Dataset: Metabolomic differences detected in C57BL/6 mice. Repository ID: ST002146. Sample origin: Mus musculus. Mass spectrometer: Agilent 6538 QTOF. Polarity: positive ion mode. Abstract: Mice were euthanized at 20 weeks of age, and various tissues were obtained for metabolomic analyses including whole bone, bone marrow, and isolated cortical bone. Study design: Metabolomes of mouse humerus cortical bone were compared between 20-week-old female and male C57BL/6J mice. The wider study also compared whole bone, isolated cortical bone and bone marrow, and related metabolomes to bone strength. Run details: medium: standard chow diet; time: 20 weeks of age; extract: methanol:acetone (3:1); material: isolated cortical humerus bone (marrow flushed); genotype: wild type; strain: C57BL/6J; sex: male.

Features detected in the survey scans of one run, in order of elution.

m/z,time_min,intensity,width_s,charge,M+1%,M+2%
129.098,5.23,9.5e3,10,-,-,-
277.135,5.23,9.1e3,10,-,-,-
599.378,5.23,7.2e3,10,1,42,-
356.223,5.23,7.0e3,8,-,-,-
245.950,5.23,6.0e3,12,-,-,-
157.092,5.23,6.0e3,5,-,-,-
376.970,5.23,4.6e3,10,-,-,-
185.953,5.23,4.0e3,7,-,-,-
305.148,5.23,2.8e3,18,-,-,-
541.340,5.23,2.4e3,10,-,-,-
440.243,5.23,1.9e3,8,-,-,-
332.034,5.25,1.2e4,16,-,-,-
246.103,5.25,1.2e4,7,-,-,-
168.030,5.25,1.0e4,14,-,-,-
233.146,5.25,9.9e3,11,-,-,-
399.006,5.25,8.7e3,10,-,-,-
420.989,5.25,7.5e3,8,-,-,-
858.515,5.25,6.6e3,16,1,55,-
218.108,5.25,6.5e3,8,-,-,-
126.124,5.25,5.1e3,19,-,-,-
574.049,5.25,4.5e3,7,-,-,-
501.068,5.25,4.3e3,10,-,-,-
436.965,5.25,4.1e3,5,-,-,-
153.086,5.25,3.9e3,10,-,-,-
590.023,5.25,3.9e3,5,-,-,-
603.284,5.25,3.4e3,8,-,-,-
414.981,5.25,3.3e3,7,-,-,-
238.223,5.25,3.2e3,10,-,-,-
331.172,5.25,2.7e3,5,-,-,-
554.282,5.25,2.6e3,10,-,-,-
880.497,5.25,2.3e3,23,-,-,-
611.340,5.25,2.0e3,11,-,-,-
543.348,5.25,1.7e3,11,-,-,-
585.369,5.27,1.1e4,14,1,56,-
210.154,5.27,1.1e4,8,-,-,-
486.317,5.27,8.5e3,14,-,-,-
812.533,5.27,8.2e3,16,1,48,-
307.254,5.27,7.5e3,8,-,-,-
690.412,5.27,6.9e3,11,-,-,-
405.017,5.27,6.6e3,10,-,-,-
214.222,5.27,5.8e3,8,-,-,-
808.503,5.27,5.6e3,16,1,53,79
435.120,5.27,5.4e3,10,-,-,-
347.164,5.27,3.9e3,10,-,-,-
156.135,5.27,3.8e3,7,-,-,-
522.332,5.27,3.8e3,5,-,-,-
434.236,5.27,3.7e3,12,-,-,-
171.182,5.27,3.4e3,12,-,-,-
454.261,5.27,3.1e3,11,-,-,-
874.487,5.27,3.0e3,18,-,-,-
643.367,5.27,2.8e3,10,-,-,-
542.352,5.27,2.7e3,7,-,-,-
523.048,5.27,2.6e3,7,-,-,-
803.024,5.27,2.5e3,5,-,-,-
553.259,5.27,2.4e3,10,-,-,-
348.286,5.27,2.3e3,5,-,-,-
830.495,5.27,2.2e3,14,-,-,-
413.282,5.27,2.1e3,11,-,-,-
835.515,5.27,1.9e3,10,-,-,-
494.999,5.27,1.6e3,8,-,-,-
173.199,5.29,1.2e4,7,-,-,-
128.140,5.29,1.2e4,8,-,-,-
196.138,5.29,1.0e4,10,-,-,-
268.194,5.29,7.4e3,7,-,-,-
407.224,5.29,7.1e3,12,-,-,-
201.226,5.29,7.0e3,7,-,-,-
234.103,5.29,6.5e3,5,-,-,-
145.166,5.29,6.0e3,10,-,-,-
202.076,5.29,5.9e3,10,-,-,-
470.299,5.29,5.0e3,15,-,-,-
557.357,5.29,4.5e3,10,-,-,-
252.047,5.29,4.2e3,7,-,-,-
520.275,5.29,3.5e3,15,-,-,-
456.287,5.29,3.5e3,12,-,-,-
326.022,5.29,3.4e3,25,-,-,-
314.175,5.29,3.0e3,10,-,-,-
793.542,5.29,2.9e3,31,-,-,-
531.272,5.29,2.8e3,12,-,-,-
353.210,5.29,2.8e3,10,-,-,-
422.103,5.29,2.5e3,16,-,-,-
656.364,5.29,2.3e3,10,-,-,-
351.161,5.29,2.1e3,8,-,-,-
258.141,5.32,4.8e3,12,-,-,-
498.332,5.32,4.3e3,8,-,-,-
814.546,5.32,4.0e3,18,1,52,-
105.107,5.32,4.0e3,14,-,-,-
286.147,5.32,3.8e3,10,-,-,-
789.530,5.32,3.7e3,12,-,-,-
227.063,5.32,3.6e3,12,-,-,-
526.242,5.32,3.6e3,8,-,-,-
339.195,5.32,3.4e3,8,-,-,-
504.281,5.32,3.1e3,22,-,-,-
793.552,5.32,3.1e3,25,-,-,-
175.118,5.32,3.1e3,23,-,-,-
369.018,5.32,2.9e3,8,-,-,-
391.002,5.32,2.6e3,5,-,-,-
333.150,5.32,2.5e3,12,-,-,-
408.222,5.32,2.4e3,10,-,-,-
244.159,5.32,2.1e3,16,-,-,-
402.292,5.32,2.0e3,8,-,-,-
